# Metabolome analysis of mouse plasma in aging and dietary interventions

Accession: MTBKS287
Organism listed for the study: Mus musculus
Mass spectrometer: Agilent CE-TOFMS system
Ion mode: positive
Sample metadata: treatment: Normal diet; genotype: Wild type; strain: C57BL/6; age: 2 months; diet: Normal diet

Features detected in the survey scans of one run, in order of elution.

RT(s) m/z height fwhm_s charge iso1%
655 65.996 8.7e3 6 - -
655 425.220 6.5e3 16 - -
655 93.055 4.1e3 5 - -
655 67.318 2.6e3 11 - -
656 67.597 2.2e3 5 - -
656 129.033 7.0e3 9 - -
657 66.254 8.3e3 7 - -
657 51.106 2.5e3 115 - -
658 67.026 3.3e3 7 - -
660 66.446 6.1e3 7 - -
660 66.766 4.1e3 9 - -
661 87.081 2.9e3 5 - -
661 67.380 2.4e3 6 - -
662 66.794 3.7e3 5 - -
663 165.014 2.5e3 15 - -
664 66.024 8.9e3 26 - -
665 116.996 5.4e3 9 - -
666 68.021 3.6e3 4 - -
666 135.024 3.1e3 6 - -
666 297.239 2.8e3 29 - -
666 97.203 2.3e3 7 - -
668 66.230 7.9e3 15 - -
668 67.493 2.2e3 9 - -
670 129.029 8.6e3 15 - -
670 66.254 7.7e3 10 - -
670 425.213 6.5e3 6 - -
670 87.079 2.3e3 4 - -
672 68.017 4.1e3 9 - -
672 66.827 3.6e3 3 - -
673 153.031 6.8e3 18 - -
674 67.021 3.3e3 4 - -
674 182.038 2.8e3 7 - -
674 297.246 2.7e3 15 - -
674 164.985 2.6e3 9 - -
674 385.291 2.4e3 13 - -
675 97.216 2.5e3 5 - -
676 66.898 3.4e3 6 - -
677 116.986 5.1e3 22 - -
678 107.073 3.2e3 4 - -
679 66.955 3.3e3 5 - -
679 68.071 2.5e3 6 - -
680 67.200 3.2e3 6 - -
680 125.039 2.8e3 161 - -
681 90.057 2.6e3 5 - -
682 129.033 7.9e3 14 - -
682 153.031 7.0e3 11 - -
682 66.568 4.8e3 7 - -
683 67.313 2.8e3 9 - -
684 267.228 2.3e3 8 - -
684 116.997 4.5e3 5 - -
685 66.230 8.2e3 13 - -
685 123.056 6.2e3 4 - -
685 135.024 3.3e3 5 - -
685 297.239 2.9e3 25 - -
686 66.860 3.5e3 3 - -
686 107.073 3.3e3 4 - -
686 125.043 2.6e3 9 - -
686 197.224 2.5e3 10 - -
686 84.077 2.3e3 31 - -
688 197.229 2.4e3 43 - -
689 267.235 2.2e3 5 - -
690 87.081 2.6e3 28 - -
690 66.427 5.9e3 4 - -
691 129.033 7.1e3 6 - -
691 68.996 5.5e3 5 - -
692 66.498 5.1e3 7 - -
692 64.923 2.2e3 5 - -
694 425.213 6.7e3 12 - -
694 66.719 4.0e3 7 - -
694 67.026 3.3e3 7 - -
694 66.955 3.1e3 4 - -
694 129.029 6.8e3 4 - -
694 67.333 2.6e3 8 - -
694 67.465 2.4e3 9 - -
695 66.019 8.4e3 7 - -
695 170.094 8.4e3 5 - -
695 165.063 6.9e3 79 - -
695 153.036 6.9e3 19 - -
695 135.028 3.2e3 22 - -
695 297.245 2.7e3 8 - -
696 162.991 4.3e3 10 - -
696 165.014 2.5e3 23 - -
696 153.031 7.7e3 6 - -
696 107.069 3.8e3 21 - -
696 67.314 2.7e3 6 - -
696 164.984 2.3e3 23 - -
697 66.024 8.7e3 11 - -
697 69.000 4.7e3 5 - -
697 67.361 2.6e3 6 - -
698 66.691 4.2e3 5 - -
699 267.228 2.4e3 28 - -
700 425.219 6.2e3 7 - -
700 64.017 3.1e3 50 - -
701 66.521 5.0e3 7 - -
702 66.253 7.5e3 7 - -
702 68.017 4.0e3 18 - -
702 377.322 3.0e3 5 - -
703 68.997 5.6e3 60 - -
704 191.141 5.2e3 4 - -
704 67.493 2.2e3 4 - -
704 129.029 7.8e3 11 - -
705 107.073 3.3e3 7 - -
706 153.031 6.7e3 7 - -
706 64.895 2.2e3 13 - -
707 67.465 2.2e3 9 - -
708 66.663 4.4e3 6 - -
708 162.990 4.3e3 6 - -
708 425.219 6.5e3 7 - -
708 135.024 3.7e3 8 - -
708 125.039 2.7e3 37 - -
709 197.224 2.5e3 9 - -
711 67.025 3.1e3 7 - -
711 297.245 2.5e3 4 - -
712 66.578 4.7e3 5 - -
712 93.050 4.6e3 48 - -
712 116.996 4.6e3 9 - -
712 162.996 3.6e3 9 - -
712 165.014 2.4e3 11 - -
713 83.150 2.7e3 19 - -
715 66.019 8.8e3 8 - -
715 68.017 4.0e3 5 - -
716 129.029 8.3e3 9 - -
716 97.212 2.4e3 9 - -
716 182.038 2.6e3 4 - -
718 66.879 3.4e3 3 - -
718 64.020 3.3e3 7 - -
718 87.081 2.8e3 19 - -
720 153.031 6.6e3 5 - -
720 425.213 6.5e3 23 - -
720 68.068 2.7e3 7 - -
720 153.035 6.9e3 5 - -
720 162.991 4.2e3 24 - -
721 69.000 4.7e3 8 - -
722 67.422 2.3e3 6 - -
722 64.016 2.5e3 7 - -
723 66.587 4.6e3 5 - -
723 93.050 4.5e3 8 - -
723 267.228 2.6e3 16 - -
724 107.069 4.0e3 16 - -
724 66.757 3.9e3 4 - -
726 425.219 6.5e3 33 - -
728 66.780 4.0e3 5 - -
729 135.024 3.4e3 4 - -
729 101.009 2.3e3 34 - -
730 116.996 5.1e3 23 - -
732 66.559 4.8e3 4 - -
733 297.238 2.5e3 6 - -
734 66.319 6.5e3 5 - -
734 66.230 8.7e3 8 - -
734 153.035 6.7e3 27 - -
735 64.019 2.8e3 8 - -
736 66.662 4.3e3 7 - -
737 165.014 2.7e3 10 - -
738 93.050 4.3e3 49 - -
738 83.149 2.6e3 47 - -
738 164.984 2.2e3 10 - -
740 68.023 4.0e3 7 - -
740 66.281 7.4e3 7 - -
740 66.893 3.6e3 4 - -
742 129.033 7.6e3 21 - -
742 87.080 2.5e3 11 - -
744 93.092 5.3e3 1583 - -
744 67.200 3.2e3 4 - -
744 68.018 4.2e3 3 - -
745 66.700 4.3e3 7 - -
745 297.245 2.6e3 27 - -
745 64.020 2.5e3 5 - -
746 97.202 2.4e3 8 - -
746 182.033 3.1e3 65 - -
746 118.119 2.6e3 7 - -
747 116.108 5.3e3 5 - -
747 116.986 4.2e3 9 - -
747 68.022 4.2e3 13 - -
750 84.077 2.2e3 21 - -
750 425.220 6.5e3 3 - -
751 64.016 2.7e3 12 - -
752 87.082 2.6e3 12 - -
753 107.069 4.1e3 19 - -
754 146.119 3.6e3 5 - -
754 64.877 2.6e3 5 - -
755 129.029 7.8e3 17 - -
756 116.986 4.5e3 5 - -
756 87.084 3.1e3 5 - -
758 153.031 7.1e3 43 - -
758 311.254 4.9e3 193 - -
758 64.985 2.8e3 5 - -
759 111.991 2.2e3 5 - -
760 66.230 8.8e3 22 - -
760 66.587 4.7e3 8 - -
760 267.229 2.3e3 69 - -
761 66.677 4.2e3 4 - -
761 107.073 3.7e3 16 - -
761 67.299 2.8e3 7 - -
762 129.033 7.7e3 5 - -
763 297.239 2.9e3 12 - -
763 64.021 2.7e3 9 - -
763 97.217 2.3e3 5 - -
764 69.000 5.0e3 5 - -
764 66.898 3.6e3 13 - -
765 161.054 3.1e3 5 - -
